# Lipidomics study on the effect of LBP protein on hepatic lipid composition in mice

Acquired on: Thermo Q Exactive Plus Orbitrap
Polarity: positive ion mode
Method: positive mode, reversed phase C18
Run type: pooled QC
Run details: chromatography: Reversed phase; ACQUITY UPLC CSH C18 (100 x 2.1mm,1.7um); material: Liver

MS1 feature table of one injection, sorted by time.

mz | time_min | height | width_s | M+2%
539.455 | 18.10 | 3.9e5 | 17 | -
401.322 | 18.10 | 3.7e5 | 7 | -
1016.963 | 18.12 | 4.9e6 | 6 | 30
1042.978 | 18.12 | 3.6e6 | 6 | -
444.377 | 18.12 | 2.9e6 | 6 | -
1090.957 | 18.12 | 1.4e6 | 6 | -
1032.935 | 18.12 | 1.1e6 | 6 | -
1271.093 | 18.12 | 5.4e5 | 6 | -
634.544 | 18.12 | 4.0e5 | 47 | -
990.947 | 18.13 | 7.7e6 | 5 | -
1006.921 | 18.13 | 1.7e6 | 5 | -
980.905 | 18.13 | 1.4e6 | 4 | -
1246.083 | 18.13 | 7.5e5 | 5 | -
908.780 | 18.13 | 6.8e5 | 9 | -
1058.952 | 18.13 | 5.7e5 | 5 | -
1145.024 | 18.13 | 5.6e5 | 6 | -
369.353 | 18.15 | 1.0e7 | 5 | -
964.930 | 18.15 | 6.7e6 | 6 | 26
954.890 | 18.15 | 5.3e6 | 5 | -
1080.973 | 18.15 | 1.9e6 | 9 | -
960.847 | 18.15 | 6.4e5 | 5 | -
1261.177 | 18.17 | 1.1e6 | 5 | -
538.451 | 18.20 | 1.9e6 | 16 | -
1056.994 | 18.20 | 1.7e6 | 6 | -
1121.023 | 18.20 | 1.5e6 | 10 | -
1084.015 | 18.20 | 1.4e6 | 5 | -
1030.977 | 18.20 | 1.1e6 | 6 | -
286.262 | 18.20 | 1.1e6 | 5 | -
796.699 | 18.20 | 7.1e5 | 16 | -
890.891 | 18.20 | 5.7e5 | 5 | -
1064.942 | 18.22 | 3.5e6 | 6 | -
269.227 | 18.22 | 2.0e6 | 31 | -
974.952 | 18.22 | 1.3e6 | 6 | -
1110.029 | 18.22 | 7.6e5 | 5 | -
1005.964 | 18.22 | 5.4e5 | 5 | -
1004.962 | 18.22 | 5.2e5 | 6 | -
1135.032 | 18.22 | 4.8e5 | 10 | -
1090.957 | 18.24 | 2.7e6 | 6 | -
1077.962 | 18.24 | 2.4e6 | 5 | 35
946.881 | 18.24 | 1.9e6 | 12 | -
1147.039 | 18.24 | 1.2e6 | 10 | -
1179.082 | 18.24 | 1.2e6 | 6 | -
1099.943 | 18.24 | 1.2e6 | 5 | -
978.944 | 18.24 | 1.1e6 | 7 | -
944.868 | 18.24 | 1.0e6 | 12 | -
1165.064 | 18.24 | 9.9e5 | 6 | -
918.851 | 18.24 | 8.9e5 | 22 | -
921.776 | 18.24 | 8.5e5 | 6 | -
1150.043 | 18.24 | 7.1e5 | 5 | -
948.806 | 18.24 | 7.0e5 | 14 | -
894.759 | 18.24 | 6.8e5 | 10 | -
820.742 | 18.24 | 6.7e5 | 31 | -
1118.986 | 18.24 | 6.0e5 | 5 | -
956.863 | 18.24 | 5.8e5 | 6 | -
861.779 | 18.24 | 4.1e5 | 25 | -
942.852 | 18.24 | 3.8e5 | 7 | -
972.897 | 18.24 | 3.8e5 | 12 | -
1044.994 | 18.26 | 4.7e6 | 9 | 34
1092.971 | 18.26 | 3.0e6 | 7 | -
1273.108 | 18.26 | 1.2e6 | 5 | -
871.761 | 18.26 | 1.0e6 | 22 | -
301.541 | 18.26 | 8.8e5 | 13 | -
1102.981 | 18.26 | 5.5e5 | 5 | -
1076.962 | 18.26 | 4.9e5 | 5 | -
954.846 | 18.26 | 4.3e5 | 7 | -
1049.931 | 18.28 | 1.2e7 | 5 | 31
1151.052 | 18.28 | 7.3e6 | 6 | 41
1123.041 | 18.28 | 6.0e6 | 5 | -
1137.037 | 18.28 | 5.3e6 | 6 | -
821.717 | 18.28 | 1.7e6 | 6 | -
1034.952 | 18.28 | 1.6e6 | 6 | 35
1247.093 | 18.28 | 1.6e6 | 5 | 41
1173.057 | 18.28 | 1.0e6 | 5 | -
1060.967 | 18.28 | 8.1e5 | 4 | -
1109.004 | 18.28 | 6.2e5 | 11 | -
301.550 | 18.28 | 6.1e5 | 11 | -
361.290 | 18.28 | 4.4e5 | 5 | -
1018.978 | 18.30 | 1.4e6 | 5 | 32
1008.938 | 18.30 | 1.1e6 | 4 | -
405.353 | 18.30 | 5.2e5 | 12 | -
992.962 | 18.32 | 2.9e6 | 6 | 23
263.238 | 18.32 | 7.6e5 | 175 | -
1085.026 | 18.34 | 5.2e6 | 5 | 33
1111.042 | 18.34 | 4.0e6 | 5 | 40
1059.010 | 18.34 | 2.8e6 | 5 | 27
1329.238 | 18.34 | 4.9e5 | 7 | -
1149.056 | 18.36 | 2.9e6 | 7 | -
1092.973 | 18.38 | 5.8e6 | 7 | -
1275.122 | 18.38 | 7.4e5 | 5 | -
1163.059 | 18.38 | 6.0e5 | 7 | -
1137.037 | 18.40 | 8.0e6 | 5 | 37
1049.931 | 18.40 | 4.4e6 | 5 | -
1175.066 | 18.40 | 9.1e5 | 16 | -
266.735 | 18.40 | 8.9e5 | 6 | -
877.729 | 18.40 | 4.1e5 | 11 | -
1103.996 | 18.42 | 1.7e6 | 5 | -
1077.967 | 18.42 | 1.6e6 | 6 | -
1130.011 | 18.42 | 1.6e6 | 5 | -
1183.136 | 18.42 | 1.5e6 | 5 | -
301.545 | 18.42 | 1.3e6 | 12 | -
1169.118 | 18.42 | 1.3e6 | 5 | -
1209.152 | 18.42 | 1.1e6 | 4 | -
1195.137 | 18.42 | 7.8e5 | 4 | -
1202.093 | 18.42 | 6.2e5 | 7 | -
1096.994 | 18.44 | 2.5e6 | 7 | -
1047.010 | 18.44 | 1.9e6 | 5 | 27
1177.081 | 18.44 | 1.4e6 | 13 | -
1165.070 | 18.44 | 9.0e5 | 15 | -
1062.983 | 18.44 | 7.8e5 | 5 | -
1020.993 | 18.46 | 9.5e5 | 5 | -
1113.057 | 18.48 | 7.0e6 | 5 | 35
1087.041 | 18.48 | 5.7e6 | 5 | 32
1139.073 | 18.48 | 2.7e6 | 4 | 43
1118.014 | 18.48 | 6.0e5 | 5 | -
1178.085 | 18.50 | 1.3e6 | 11 | -
1121.002 | 18.52 | 5.9e5 | 13 | -
1203.100 | 18.52 | 3.9e5 | 15 | -
1399.316 | 18.55 | 5.0e6 | 5 | 65
1132.028 | 18.55 | 2.3e6 | 5 | -
1211.165 | 18.55 | 1.5e6 | 4 | -
1197.151 | 18.55 | 1.1e6 | 5 | -
1171.133 | 18.55 | 8.3e5 | 6 | -
1158.042 | 18.55 | 7.5e5 | 5 | -
880.936 | 18.55 | 4.1e5 | 39 | -
419.317 | 18.55 | 4.0e5 | 128 | -
1094.989 | 18.57 | 8.4e6 | 6 | 36
1075.041 | 18.57 | 2.8e6 | 6 | 29
1179.095 | 18.57 | 2.7e6 | 6 | -
1106.012 | 18.57 | 1.9e6 | 5 | -
1185.151 | 18.57 | 1.1e6 | 5 | 34
1205.116 | 18.59 | 6.3e5 | 9 | -
1049.026 | 18.61 | 1.2e6 | 5 | -
1115.072 | 18.63 | 3.9e6 | 5 | 35
1141.088 | 18.63 | 3.9e6 | 6 | 43
1167.104 | 18.63 | 1.1e6 | 5 | -
1090.062 | 18.65 | 4.1e5 | 6 | -
1181.119 | 18.69 | 6.4e6 | 5 | 50
1160.060 | 18.69 | 1.1e6 | 5 | -
1239.197 | 18.69 | 8.5e5 | 5 | -
1225.182 | 18.69 | 7.7e5 | 6 | -
1214.184 | 18.69 | 7.4e5 | 5 | -
1199.165 | 18.69 | 6.8e5 | 6 | -
1103.073 | 18.71 | 1.9e6 | 6 | -
1134.043 | 18.71 | 1.2e6 | 5 | -
1207.133 | 18.71 | 1.1e6 | 6 | -
1105.079 | 18.71 | 7.3e5 | 5 | -
1169.120 | 18.75 | 1.8e6 | 6 | 37
1195.136 | 18.75 | 6.9e5 | 5 | -
1143.104 | 18.77 | 1.6e6 | 5 | 35
301.549 | 18.77 | 4.1e5 | 20 | -
871.763 | 18.79 | 1.5e6 | 5 | -
844.743 | 18.79 | 9.7e5 | 5 | -
921.777 | 18.79 | 9.6e5 | 6 | -
951.828 | 18.79 | 5.3e5 | 9 | -
877.728 | 18.79 | 5.0e5 | 39 | -
765.580 | 18.79 | 3.9e5 | 44 | -
1183.135 | 18.84 | 8.7e6 | 5 | 41
1157.120 | 18.84 | 7.4e6 | 5 | 38
1209.151 | 18.84 | 2.7e6 | 5 | 50
1162.074 | 18.84 | 6.4e5 | 8 | -
1131.104 | 18.86 | 1.4e6 | 6 | -
1133.109 | 18.86 | 4.7e5 | 5 | -
1235.165 | 18.86 | 3.9e5 | 6 | -
750.562 | 18.88 | 3.9e5 | 86 | -
1105.089 | 18.90 | 9.8e5 | 5 | -
1197.151 | 18.90 | 9.3e5 | 5 | 47
1171.135 | 18.90 | 8.4e5 | 6 | 33
1211.167 | 18.96 | 4.5e6 | 6 | 44
1237.182 | 18.96 | 1.1e6 | 9 | -
1185.151 | 18.98 | 3.1e6 | 5 | 40
365.107 | 18.98 | 3.9e5 | 66 | -
217.108 | 19.00 | 6.1e5 | 166 | -
1159.136 | 19.00 | 4.9e5 | 5 | 49
391.286 | 19.02 | 1.0e6 | 167 | -
1738.603 | 19.02 | 4.7e5 | 15 | -
1225.182 | 19.05 | 5.0e5 | 4 | -
1239.197 | 19.11 | 1.2e6 | 6 | 56
1575.431 | 19.11 | 4.5e5 | 5 | -
1213.182 | 19.13 | 1.3e6 | 5 | 46
1739.613 | 19.13 | 5.9e5 | 15 | -
1737.597 | 19.13 | 4.2e5 | 23 | -
796.742 | 19.17 | 2.5e6 | 50 | 17
1550.426 | 19.20 | 5.5e5 | 5 | -
829.729 | 19.22 | 4.9e6 | 18 | 19
855.745 | 19.22 | 2.5e6 | 53 | -
921.777 | 19.24 | 5.7e5 | 5 | -
1525.422 | 19.28 | 1.2e6 | 7 | 94
1433.359 | 19.28 | 1.2e6 | 5 | -
1242.219 | 19.28 | 5.1e5 | 5 | -
826.780 | 19.30 | 7.9e6 | 11 | -
281.249 | 19.30 | 6.7e5 | 145 | -
206.190 | 19.30 | 4.9e5 | 15 | -
1499.407 | 19.30 | 4.1e5 | 6 | -
883.775 | 19.32 | 6.2e6 | 10 | -
838.790 | 19.32 | 3.3e6 | 6 | 18
948.899 | 19.32 | 2.5e6 | 10 | -
963.918 | 19.32 | 1.9e6 | 11 | -
909.795 | 19.32 | 1.4e6 | 5 | -
1719.548 | 19.32 | 1.3e6 | 5 | -
920.868 | 19.32 | 1.0e6 | 114 | -
219.701 | 19.32 | 9.4e5 | 6 | -
1713.589 | 19.32 | 9.1e5 | 7 | -
899.748 | 19.32 | 7.4e5 | 4 | -
219.952 | 19.32 | 6.5e5 | 6 | -
988.930 | 19.32 | 5.6e5 | 7 | -
1665.503 | 19.32 | 4.8e5 | 11 | -
1745.569 | 19.32 | 4.3e5 | 6 | -
342.310 | 19.32 | 4.1e5 | 150 | -
219.959 | 19.32 | 4.0e5 | 8 | -
936.898 | 19.34 | 9.8e6 | 18 | -
922.884 | 19.34 | 8.0e6 | 7 | 21
551.506 | 19.34 | 5.7e6 | 12 | 9
213.198 | 19.34 | 2.8e6 | 5 | -
1692.529 | 19.34 | 2.3e6 | 6 | 59
213.204 | 19.34 | 2.3e6 | 5 | -
1687.575 | 19.34 | 2.2e6 | 5 | 62
938.906 | 19.34 | 2.1e6 | 15 | -
873.734 | 19.34 | 1.8e6 | 5 | 26
213.448 | 19.34 | 1.6e6 | 5 | -
213.455 | 19.34 | 1.2e6 | 5 | -
219.708 | 19.34 | 6.0e5 | 6 | -
956.861 | 19.34 | 5.9e5 | 17 | -
974.914 | 19.34 | 5.1e5 | 9 | -
892.836 | 19.36 | 2.3e6 | 5 | -
932.867 | 19.36 | 2.2e6 | 9 | -
1715.605 | 19.36 | 1.8e6 | 7 | 61
1747.583 | 19.36 | 8.6e5 | 10 | -
1741.627 | 19.36 | 7.2e5 | 24 | -
354.338 | 19.36 | 4.4e5 | 65 | -
220.205 | 19.38 | 5.1e6 | 6 | -
911.807 | 19.38 | 4.5e6 | 5 | -
1748.591 | 19.38 | 3.3e6 | 6 | 73
220.456 | 19.38 | 3.0e6 | 6 | -
605.553 | 19.38 | 2.2e6 | 7 | -
220.463 | 19.38 | 2.0e6 | 6 | -
976.932 | 19.38 | 1.8e6 | 6 | -
990.947 | 19.38 | 1.8e6 | 6 | -
1769.655 | 19.38 | 1.3e6 | 4 | -
1775.608 | 19.38 | 1.1e6 | 6 | -
226.709 | 19.38 | 9.9e5 | 5 | -
255.233 | 19.38 | 6.4e5 | 116 | -
664.461 | 19.38 | 5.2e5 | 16 | -
950.915 | 19.40 | 1.1e7 | 6 | 25
1743.638 | 19.40 | 3.9e6 | 5 | 79
220.212 | 19.40 | 3.2e6 | 6 | -
921.865 | 19.40 | 1.7e6 | 6 | -
901.764 | 19.40 | 1.7e6 | 6 | -
984.888 | 19.40 | 8.3e5 | 7 | -
894.852 | 19.42 | 1.1e7 | 5 | 25
607.569 | 19.42 | 9.3e6 | 9 | 9
934.883 | 19.42 | 6.0e6 | 9 | -
228.106 | 19.42 | 2.5e6 | 120 | -
1771.668 | 19.42 | 1.5e6 | 6 | -
279.094 | 19.42 | 1.2e6 | 167 | -
274.275 | 19.42 | 8.1e5 | 157 | -
937.902 | 19.44 | 6.2e6 | 15 | -
978.946 | 19.44 | 6.0e6 | 5 | 23
992.962 | 19.44 | 6.0e6 | 5 | 28
1527.437 | 19.44 | 1.9e6 | 5 | -
227.213 | 19.44 | 1.8e6 | 5 | -
227.220 | 19.44 | 1.5e6 | 5 | -
929.796 | 19.44 | 1.3e6 | 4 | -
227.464 | 19.44 | 1.1e6 | 4 | -
301.541 | 19.44 | 8.9e5 | 13 | -
269.248 | 19.44 | 3.7e5 | 31 | -
1501.422 | 19.46 | 3.4e6 | 5 | 70
920.774 | 19.46 | 8.5e5 | 13 | -
1593.490 | 19.46 | 7.9e5 | 5 | -
894.762 | 19.46 | 4.2e5 | 10 | -
925.808 | 19.48 | 1.3e6 | 13 | -
764.577 | 19.55 | 6.4e5 | 66 | -
280.098 | 19.59 | 3.7e5 | 148 | -
1595.502 | 19.62 | 1.0e6 | 6 | 77
750.562 | 19.62 | 4.7e5 | 55 | -
331.162 | 19.62 | 4.5e5 | 131 | -
1569.485 | 19.64 | 1.5e6 | 7 | 73
317.146 | 19.64 | 4.9e5 | 125 | -
902.820 | 19.66 | 1.2e7 | 8 | -
872.774 | 19.66 | 9.1e6 | 9 | -
900.804 | 19.66 | 8.9e6 | 8 | -
904.835 | 19.66 | 8.2e6 | 6 | -
898.789 | 19.66 | 5.2e6 | 9 | -
846.758 | 19.66 | 3.8e6 | 9 | -
922.791 | 19.66 | 2.8e6 | 8 | -
924.805 | 19.66 | 2.7e6 | 8 | -
896.774 | 19.66 | 2.6e6 | 6 | -
930.852 | 19.66 | 2.3e6 | 6 | -
926.819 | 19.66 | 2.3e6 | 6 | -
870.759 | 19.66 | 1.6e6 | 9 | -
928.835 | 19.66 | 1.6e6 | 10 | -
958.884 | 19.66 | 1.4e6 | 8 | -
920.776 | 19.66 | 1.0e6 | 6 | -
944.869 | 19.66 | 9.0e5 | 8 | -
844.744 | 19.66 | 7.9e5 | 9 | -
950.821 | 19.66 | 6.6e5 | 5 | -
948.807 | 19.66 | 6.5e5 | 6 | -
890.822 | 19.66 | 6.3e5 | 6 | -
894.759 | 19.66 | 5.5e5 | 8 | -
952.837 | 19.66 | 4.8e5 | 5 | -
954.849 | 19.66 | 3.7e5 | 7 | -
946.793 | 19.66 | 3.7e5 | 4 | -
829.729 | 20.11 | 3.3e6 | 59 | -
859.767 | 20.18 | 1.1e6 | 60 | -
262.051 | 20.26 | 3.9e5 | 58 | -
831.736 | 20.29 | 6.2e5 | 59 | -
295.958 | 20.38 | 5.7e5 | 27 | -
277.911 | 20.38 | 4.1e5 | 27 | -
365.107 | 20.40 | 1.4e6 | 23 | -
873.734 | 20.40 | 1.1e6 | 15 | 23
901.764 | 20.40 | 6.7e5 | 13 | -
845.704 | 20.40 | 6.4e5 | 16 | 23
345.899 | 20.47 | 6.2e5 | 32 | -
902.820 | 20.49 | 1.1e7 | 7 | -
848.775 | 20.49 | 8.9e6 | 7 | -
900.805 | 20.49 | 8.6e6 | 7 | -
872.775 | 20.49 | 8.2e6 | 7 | -
904.835 | 20.49 | 6.9e6 | 7 | -
898.789 | 20.49 | 4.8e6 | 6 | -
846.759 | 20.49 | 3.5e6 | 7 | -
924.805 | 20.49 | 2.4e6 | 6 | -
922.790 | 20.49 | 2.4e6 | 7 | -
896.775 | 20.49 | 2.4e6 | 6 | -
926.820 | 20.49 | 2.0e6 | 7 | -
930.852 | 20.49 | 1.9e6 | 7 | -
870.760 | 20.49 | 1.7e6 | 6 | -
928.835 | 20.49 | 1.4e6 | 7 | -
932.867 | 20.49 | 1.3e6 | 7 | -
946.884 | 20.49 | 9.7e5 | 7 | -
920.774 | 20.49 | 9.7e5 | 7 | -
822.759 | 20.49 | 8.5e5 | 7 | -
844.744 | 20.49 | 7.2e5 | 6 | -
944.870 | 20.49 | 7.1e5 | 7 | -
820.744 | 20.49 | 6.3e5 | 6 | -
862.790 | 20.49 | 5.9e5 | 7 | -
216.924 | 20.49 | 4.9e5 | 20 | -
961.904 | 20.49 | 4.7e5 | 7 | -
894.759 | 20.49 | 4.4e5 | 10 | -
219.198 | 20.49 | 4.0e5 | 5 | -
890.825 | 20.49 | 3.7e5 | 11 | -
232.117 | 20.54 | 3.8e5 | 36 | -
413.887 | 20.56 | 4.2e5 | 31 | -
770.855 | 20.60 | 5.0e5 | 16 | -
226.953 | 20.63 | 3.8e6 | 26 | -
498.904 | 20.63 | 1.6e6 | 19 | -
362.928 | 20.63 | 1.5e6 | 21 | -
566.891 | 20.63 | 1.1e6 | 16 | -
634.880 | 20.63 | 7.2e5 | 16 | -
702.867 | 20.63 | 6.9e5 | 15 | -
838.843 | 20.63 | 3.8e5 | 16 | -
430.916 | 20.65 | 2.3e6 | 21 | -
424.899 | 20.70 | 6.7e5 | 31 | -
492.886 | 20.70 | 4.7e5 | 26 | -
294.940 | 20.70 | 3.9e5 | 27 | -
880.834 | 20.72 | 1.1e7 | 5 | 17
924.803 | 20.72 | 1.0e7 | 3 | -
922.789 | 20.72 | 1.0e7 | 3 | -
896.774 | 20.72 | 8.9e6 | 3 | -
926.818 | 20.72 | 8.3e6 | 5 | -
930.851 | 20.72 | 7.0e6 | 5 | -
897.733 | 20.72 | 6.7e6 | 9 | 25
870.759 | 20.72 | 6.5e6 | 3 | -
824.774 | 20.72 | 6.3e6 | 5 | 15
928.835 | 20.72 | 6.0e6 | 5 | -
895.718 | 20.72 | 5.9e6 | 9 | -
877.735 | 20.72 | 5.2e6 | 6 | -
806.573 | 20.72 | 5.0e6 | 5 | 30
907.775 | 20.72 | 5.0e6 | 6 | -
920.774 | 20.72 | 4.5e6 | 3 | -
786.604 | 20.72 | 4.4e6 | 3 | -
853.730 | 20.72 | 4.3e6 | 6 | -
905.760 | 20.72 | 4.2e6 | 8 | -
855.744 | 20.72 | 3.4e6 | 8 | -
903.747 | 20.72 | 3.3e6 | 6 | -
950.820 | 20.72 | 2.8e6 | 3 | -
577.522 | 20.72 | 2.7e6 | 5 | -
822.758 | 20.72 | 2.7e6 | 3 | -
908.865 | 20.72 | 2.6e6 | 3 | -
820.743 | 20.72 | 2.5e6 | 3 | -
893.703 | 20.72 | 2.4e6 | 9 | -
844.744 | 20.72 | 2.4e6 | 3 | -
948.805 | 20.72 | 2.3e6 | 3 | -
784.587 | 20.72 | 2.2e6 | 5 | -
851.717 | 20.72 | 2.1e6 | 6 | -
862.791 | 20.72 | 1.9e6 | 3 | -
894.758 | 20.72 | 1.9e6 | 3 | -
952.835 | 20.72 | 1.9e6 | 3 | -
927.743 | 20.72 | 1.8e6 | 6 | -
869.704 | 20.72 | 1.7e6 | 9 | -
958.884 | 20.72 | 1.7e6 | 3 | -
921.733 | 20.72 | 1.7e6 | 9 | -
923.748 | 20.72 | 1.7e6 | 11 | -
890.782 | 20.72 | 1.6e6 | 5 | -
946.883 | 20.72 | 1.6e6 | 5 | 23
960.898 | 20.72 | 1.6e6 | 5 | -
834.605 | 20.72 | 1.5e6 | 3 | -
929.758 | 20.72 | 1.5e6 | 6 | -
603.538 | 20.72 | 1.5e6 | 5 | -
886.793 | 20.72 | 1.5e6 | 5 | -
901.730 | 20.72 | 1.4e6 | 6 | -
219.198 | 20.72 | 1.3e6 | 5 | -
